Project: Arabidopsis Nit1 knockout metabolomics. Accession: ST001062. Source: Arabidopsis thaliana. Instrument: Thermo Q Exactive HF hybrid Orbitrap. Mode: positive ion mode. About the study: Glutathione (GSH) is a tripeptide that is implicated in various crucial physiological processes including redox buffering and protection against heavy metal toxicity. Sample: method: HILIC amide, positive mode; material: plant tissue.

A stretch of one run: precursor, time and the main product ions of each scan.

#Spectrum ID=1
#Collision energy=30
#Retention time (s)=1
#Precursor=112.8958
# m/e	norm. int.
112.8957	100
58.9175	16

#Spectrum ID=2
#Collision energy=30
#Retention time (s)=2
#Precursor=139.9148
# m/e	norm. int.
122.0951	94
98.2767	91
61.5988	86
57.5014	100
52.4021	81

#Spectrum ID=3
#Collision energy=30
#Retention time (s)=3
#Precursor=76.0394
# m/e	norm. int.
76.0394	100
63.4001	77
61.5368	64
60.6906	69

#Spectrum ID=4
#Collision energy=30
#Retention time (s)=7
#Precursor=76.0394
# m/e	norm. int.
76.0390	100
64.4498	89
54.7973	94

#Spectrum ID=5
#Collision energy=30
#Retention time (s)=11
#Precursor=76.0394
# m/e	norm. int.
76.0394	100
56.8172	56
51.7299	61

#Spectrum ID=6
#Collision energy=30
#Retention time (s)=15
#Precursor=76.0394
# m/e	norm. int.
76.0394	100

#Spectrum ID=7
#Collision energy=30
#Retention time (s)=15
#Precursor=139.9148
# m/e	norm. int.
97.6017	100
78.3966	100
74.4895	80

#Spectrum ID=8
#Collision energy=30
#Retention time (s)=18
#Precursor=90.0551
# m/e	norm. int.
72.0809	100

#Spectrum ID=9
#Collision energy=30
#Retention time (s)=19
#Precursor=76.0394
# m/e	norm. int.
76.0394	94
70.0815	89
60.9780	90
53.8824	100

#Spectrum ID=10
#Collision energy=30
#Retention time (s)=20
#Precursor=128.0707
# m/e	norm. int.
128.0707	100
100.0761	25
82.0653	77
64.0472	16

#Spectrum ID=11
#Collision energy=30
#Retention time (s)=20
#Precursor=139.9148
# m/e	norm. int.
123.9945	81
123.9676	72
120.8870	71
117.9968	79
106.8631	100
105.1134	85
91.9375	79
90.0450	76
89.8845	77
85.9837	72
80.1041	76
69.9745	91
67.0396	86
67.0243	82
64.0160	71
61.8845	81
52.9266	81
51.9489	69
51.9190	74
51.0036	78
50.9599	69
50.0802	75

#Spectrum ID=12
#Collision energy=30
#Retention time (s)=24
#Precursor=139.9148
# m/e	norm. int.
124.7407	100
69.8760	88
62.2840	96

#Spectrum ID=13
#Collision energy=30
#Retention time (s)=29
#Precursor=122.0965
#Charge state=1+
# m/e	norm. int.
122.0965	100
79.0545	1

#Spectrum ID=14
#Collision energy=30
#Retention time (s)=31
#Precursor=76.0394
# m/e	norm. int.
76.0394	100
70.9539	55

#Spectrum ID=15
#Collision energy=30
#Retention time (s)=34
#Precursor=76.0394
# m/e	norm. int.
76.0395	100
72.4807	67

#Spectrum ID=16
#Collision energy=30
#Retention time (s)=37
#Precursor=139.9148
# m/e	norm. int.
111.5914	90
98.9820	88
80.6403	90
68.7746	82
60.0870	83
55.9911	97
50.7100	100

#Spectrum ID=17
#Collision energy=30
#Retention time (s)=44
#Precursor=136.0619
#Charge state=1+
# m/e	norm. int.
136.0618	100
98.6178	2

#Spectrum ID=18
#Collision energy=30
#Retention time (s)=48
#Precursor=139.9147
# m/e	norm. int.
104.2095	98
71.2035	100

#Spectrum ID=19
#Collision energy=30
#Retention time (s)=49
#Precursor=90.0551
# m/e	norm. int.
72.0808	100

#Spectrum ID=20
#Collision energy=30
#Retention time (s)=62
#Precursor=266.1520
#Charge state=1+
# m/e	norm. int.
168.0457	77
162.1556	78
129.0910	79
109.1160	62
101.0347	73
87.0441	65
63.0809	64
59.0497	100

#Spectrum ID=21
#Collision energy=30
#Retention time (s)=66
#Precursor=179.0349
# m/e	norm. int.
179.0388	5
120.0562	14
119.0527	6
115.0410	100
114.0374	37
72.9937	5
71.9904	14
56.0579	12
55.0546	11

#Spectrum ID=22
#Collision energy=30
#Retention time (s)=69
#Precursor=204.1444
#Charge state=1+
# m/e	norm. int.
204.1441	100
144.1039	14
116.1090	1
51.0371	1
51.0340	1

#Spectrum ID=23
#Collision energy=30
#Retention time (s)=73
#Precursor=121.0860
# m/e	norm. int.
89.0794	85
75.8933	99
59.0493	100

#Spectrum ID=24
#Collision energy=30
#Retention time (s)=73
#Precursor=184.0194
# m/e	norm. int.
184.0201	100
139.1232	14

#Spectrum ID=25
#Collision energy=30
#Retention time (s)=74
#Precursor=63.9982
# m/e	norm. int.
64.0101	100

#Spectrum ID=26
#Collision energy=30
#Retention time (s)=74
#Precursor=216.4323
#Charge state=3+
# m/e	norm. int.
198.1490	11
169.9730	3
160.0223	79
159.0303	6
142.9961	100
142.0040	8
105.0449	10
95.0492	23
77.0386	4
72.0810	5
57.0702	11
53.0390	7

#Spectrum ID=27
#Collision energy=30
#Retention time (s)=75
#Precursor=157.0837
# m/e	norm. int.
157.0837	100
139.0864	1
115.0867	3
97.0650	1
70.0658	1

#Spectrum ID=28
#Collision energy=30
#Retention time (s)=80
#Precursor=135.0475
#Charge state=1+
# m/e	norm. int.
125.8444	12
118.0174	10
79.0540	14
71.0492	100

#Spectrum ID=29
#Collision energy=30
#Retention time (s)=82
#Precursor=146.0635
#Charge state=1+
# m/e	norm. int.
146.0614	100
129.0366	8
118.0659	6
101.0421	42
98.0602	30
87.0263	53
82.0651	39
81.0336	6
75.0259	6
65.0057	10
61.0110	44
55.0545	55

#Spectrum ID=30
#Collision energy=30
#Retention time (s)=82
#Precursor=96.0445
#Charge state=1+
# m/e	norm. int.
96.0445	100
68.0497	4

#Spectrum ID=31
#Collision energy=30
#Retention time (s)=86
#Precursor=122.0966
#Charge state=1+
# m/e	norm. int.
122.0966	100
79.0542	1

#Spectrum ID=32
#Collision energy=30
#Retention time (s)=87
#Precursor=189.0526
# m/e	norm. int.
189.0521	59
161.0286	100
147.0840	31
143.0897	29
99.0439	29
85.0841	28
84.0809	34

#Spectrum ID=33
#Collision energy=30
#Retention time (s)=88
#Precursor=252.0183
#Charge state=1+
# m/e	norm. int.
188.0199	100
160.0250	55
119.0525	4
84.0809	56

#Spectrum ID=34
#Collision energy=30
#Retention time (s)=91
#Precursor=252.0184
# m/e	norm. int.
188.0200	100
160.0249	58
119.0525	5
84.0809	51

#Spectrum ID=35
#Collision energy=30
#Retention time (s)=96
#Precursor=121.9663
# m/e	norm. int.
107.0728	64
79.0543	100

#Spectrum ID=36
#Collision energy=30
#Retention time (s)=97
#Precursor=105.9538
# m/e	norm. int.
64.9275	100
60.0447	9

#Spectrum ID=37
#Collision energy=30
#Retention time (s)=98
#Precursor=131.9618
# m/e	norm. int.
113.0671	56
86.0963	100
86.0597	87
76.0174	56
64.9860	51

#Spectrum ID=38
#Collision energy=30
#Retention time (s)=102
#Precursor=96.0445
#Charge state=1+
# m/e	norm. int.
96.0445	100
78.0340	2

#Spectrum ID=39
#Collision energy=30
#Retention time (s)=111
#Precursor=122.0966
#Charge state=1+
# m/e	norm. int.
122.0965	100
79.0542	1

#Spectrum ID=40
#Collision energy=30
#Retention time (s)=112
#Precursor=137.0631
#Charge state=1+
# m/e	norm. int.
137.0600	79
122.0363	18
119.0525	25
94.0650	7
85.1121	4
73.0648	100
55.0546	88

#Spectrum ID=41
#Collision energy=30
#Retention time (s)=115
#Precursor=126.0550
# m/e	norm. int.
126.0551	100
108.0443	31

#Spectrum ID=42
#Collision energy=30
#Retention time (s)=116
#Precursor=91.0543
# m/e	norm. int.
91.0543	100
65.0389	17

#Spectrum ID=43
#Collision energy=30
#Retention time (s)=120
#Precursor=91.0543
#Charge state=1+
# m/e	norm. int.
91.0543	100
65.0388	17

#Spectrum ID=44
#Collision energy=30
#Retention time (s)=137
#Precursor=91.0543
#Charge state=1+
# m/e	norm. int.
91.0543	100
65.0387	16

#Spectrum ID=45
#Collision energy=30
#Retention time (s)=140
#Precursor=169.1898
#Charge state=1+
# m/e	norm. int.
169.1897	67
101.0598	100
59.0494	9

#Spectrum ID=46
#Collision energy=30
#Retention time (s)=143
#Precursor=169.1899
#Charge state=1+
# m/e	norm. int.
169.1898	71
101.0598	100
59.0495	9

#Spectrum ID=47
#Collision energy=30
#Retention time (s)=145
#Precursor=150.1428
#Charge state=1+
# m/e	norm. int.
150.1428	28
91.0692	100
60.0811	9

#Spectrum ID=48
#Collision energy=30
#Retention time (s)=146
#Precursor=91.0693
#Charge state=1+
# m/e	norm. int.
91.0692	100
65.0388	3

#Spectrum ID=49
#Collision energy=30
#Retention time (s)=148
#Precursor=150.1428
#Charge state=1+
# m/e	norm. int.
150.1429	27
91.0693	100
60.0811	9

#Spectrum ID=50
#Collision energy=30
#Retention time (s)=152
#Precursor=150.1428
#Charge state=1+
# m/e	norm. int.
150.1428	28
91.0693	100
60.0811	8

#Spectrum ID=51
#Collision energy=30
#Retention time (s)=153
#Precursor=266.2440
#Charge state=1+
# m/e	norm. int.
150.0775	3
102.1278	100

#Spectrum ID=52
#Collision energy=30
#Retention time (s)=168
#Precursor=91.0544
# m/e	norm. int.
91.0543	100
65.0388	15

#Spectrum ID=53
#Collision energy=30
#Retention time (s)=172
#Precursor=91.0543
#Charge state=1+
# m/e	norm. int.
91.0543	100
65.0388	15

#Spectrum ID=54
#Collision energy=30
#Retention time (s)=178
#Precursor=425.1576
# m/e	norm. int.
425.1562	100
391.8423	1
263.0312	2
184.0737	4
86.0961	1

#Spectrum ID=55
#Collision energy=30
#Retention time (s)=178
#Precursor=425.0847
# m/e	norm. int.
425.0856	100
263.0322	8
219.1656	4
184.0736	24
89.0055	4

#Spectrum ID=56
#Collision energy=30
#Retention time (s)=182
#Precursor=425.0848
# m/e	norm. int.
425.0854	100
367.1350	16
263.0308	6
215.0267	22
184.0737	44

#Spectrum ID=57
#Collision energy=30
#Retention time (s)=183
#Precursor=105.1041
# m/e	norm. int.
61.0844	100
60.0811	67
59.0688	7
58.0654	5

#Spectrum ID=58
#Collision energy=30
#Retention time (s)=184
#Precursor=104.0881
# m/e	norm. int.
60.0811	100
58.0654	10

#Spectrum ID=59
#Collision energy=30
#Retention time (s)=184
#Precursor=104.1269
# m/e	norm. int.
60.0811	100
59.0732	3
58.0654	9

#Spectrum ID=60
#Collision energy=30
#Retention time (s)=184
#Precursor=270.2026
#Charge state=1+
# m/e	norm. int.
104.1071	100

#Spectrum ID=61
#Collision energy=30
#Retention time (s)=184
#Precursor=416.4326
# m/e	norm. int.
242.5645	17
213.9440	100
213.9188	30
165.5798	14

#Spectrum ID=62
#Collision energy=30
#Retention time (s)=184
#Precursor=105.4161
# m/e	norm. int.
61.0844	100
60.0811	70
59.0687	7
58.0654	6

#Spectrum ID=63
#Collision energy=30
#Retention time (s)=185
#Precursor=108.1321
# m/e	norm. int.
108.1322	100
61.0874	7
60.0811	12
59.0733	1
58.0654	2
